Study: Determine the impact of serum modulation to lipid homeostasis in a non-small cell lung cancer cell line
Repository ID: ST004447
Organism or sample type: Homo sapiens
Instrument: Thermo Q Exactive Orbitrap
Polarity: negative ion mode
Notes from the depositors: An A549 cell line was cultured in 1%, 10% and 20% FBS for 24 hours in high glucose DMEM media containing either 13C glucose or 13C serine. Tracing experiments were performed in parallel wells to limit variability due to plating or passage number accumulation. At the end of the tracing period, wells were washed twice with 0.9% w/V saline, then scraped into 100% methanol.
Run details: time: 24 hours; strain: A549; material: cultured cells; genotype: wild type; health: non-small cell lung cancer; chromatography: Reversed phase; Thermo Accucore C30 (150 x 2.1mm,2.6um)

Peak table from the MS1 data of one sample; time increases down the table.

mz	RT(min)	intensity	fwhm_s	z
1104.242	33.62	6.6e4	282	-
874.211	33.63	8.6e4	128	-
719.129	33.65	4.9e4	11	-
499.088	33.66	1.3e5	426	-
568.119	33.66	8.9e4	393	-
986.212	33.66	4.9e4	18	-
863.166	33.68	1.3e5	426	-
564.105	33.69	9.2e4	328	-
796.179	33.69	6.0e4	173	-
1174.246	33.69	4.9e4	11	-
541.099	33.70	1.6e5	468	-
1183.234	33.70	7.3e4	228	-
760.124	33.70	5.6e4	5	-
670.130	33.72	9.1e4	326	-
847.182	33.73	2.4e5	468	1
1052.234	33.73	7.3e4	592	-
810.197	33.73	7.0e4	315	-
630.116	33.73	6.8e4	219	-
975.182	33.73	5.0e4	10	-
1041.199	33.73	4.5e4	5	-
1053.210	33.74	2.5e5	619	-
1105.214	33.74	4.8e4	38	-
952.203	33.75	2.1e5	617	-
927.179	33.75	1.0e5	312	-
1036.203	33.75	5.6e4	64	-
591.123	33.76	4.7e4	87	-
327.180	33.77	4.3e4	16	-
628.119	33.78	2.0e5	465	-
641.131	33.78	8.6e4	481	-
1169.226	33.78	4.8e4	11	-
747.162	33.78	4.7e4	63	-
298.887	33.80	4.8e4	39	-
1077.215	33.81	2.1e5	342	-
1118.227	33.81	1.1e5	494	-
526.107	33.81	5.1e4	133	-
760.161	33.82	2.2e5	546	-
769.159	33.82	1.2e5	546	-
607.110	33.82	9.6e4	287	-
606.117	33.82	6.5e4	464	-
849.123	33.82	4.6e4	56	-
923.211	33.82	4.5e4	7	-
758.145	33.83	1.1e5	323	-
924.206	33.83	7.4e4	461	-
911.169	33.83	6.4e4	96	-
822.158	33.84	1.2e5	271	-
798.158	33.84	1.1e5	468	-
862.172	33.84	1.1e5	468	-
590.121	33.85	2.6e5	467	-
215.033	33.85	1.9e5	58	-
631.092	33.85	1.4e5	465	-
926.186	33.85	1.1e5	507	-
251.071	33.85	4.4e4	42	-
746.181	33.86	5.8e4	87	-
565.082	33.87	2.5e5	617	-
735.138	33.87	1.2e5	375	-
833.172	33.87	1.2e5	582	-
990.200	33.87	1.2e5	432	-
705.145	33.87	1.2e5	362	-
1041.200	33.87	4.6e4	11	-
719.152	33.88	1.7e5	584	-
759.120	33.88	1.4e5	582	1
217.030	33.89	6.1e4	65	-
1014.203	33.90	1.4e5	435	-
296.890	33.90	6.6e4	181	-
501.086	33.90	4.6e4	8	-
671.124	33.91	1.1e5	345	-
869.182	33.91	4.3e4	16	-
364.878	33.92	5.1e4	60	-
566.085	33.93	5.2e4	242	-
975.182	33.94	4.7e4	8	-
322.069	33.96	1.3e5	197	-
501.068	33.96	1.2e5	532	-
1121.282	33.96	4.4e4	8	-
694.113	33.97	1.1e5	573	-
783.140	33.98	5.2e4	19	-
565.099	34.00	1.5e5	360	-
860.193	34.00	7.3e4	419	-
753.128	34.00	5.9e4	111	-
297.047	34.01	1.3e5	116	-
1169.226	34.02	4.4e4	12	-
1007.180	34.03	5.1e4	10	-
732.164	34.04	5.9e4	76	-
1040.228	34.04	5.7e4	105	-
823.133	34.05	1.4e5	548	-
567.078	34.05	9.1e4	468	-
719.126	34.08	5.3e4	55	-
760.124	34.08	4.6e4	4	-
1100.218	34.08	4.6e4	58	-
991.192	34.09	8.6e4	135	-
695.106	34.12	1.5e5	537	-
655.137	34.12	1.0e5	290	-
377.086	34.13	5.6e4	65	-
908.175	34.13	5.3e4	104	-
1141.231	34.14	1.8e5	317	-
1013.200	34.15	2.5e5	289	-
972.190	34.15	5.4e4	90	-
709.104	34.15	4.4e4	35	-
1137.211	34.16	6.6e4	211	-
393.172	34.17	9.2e4	792	-
973.211	34.17	4.7e4	6	-
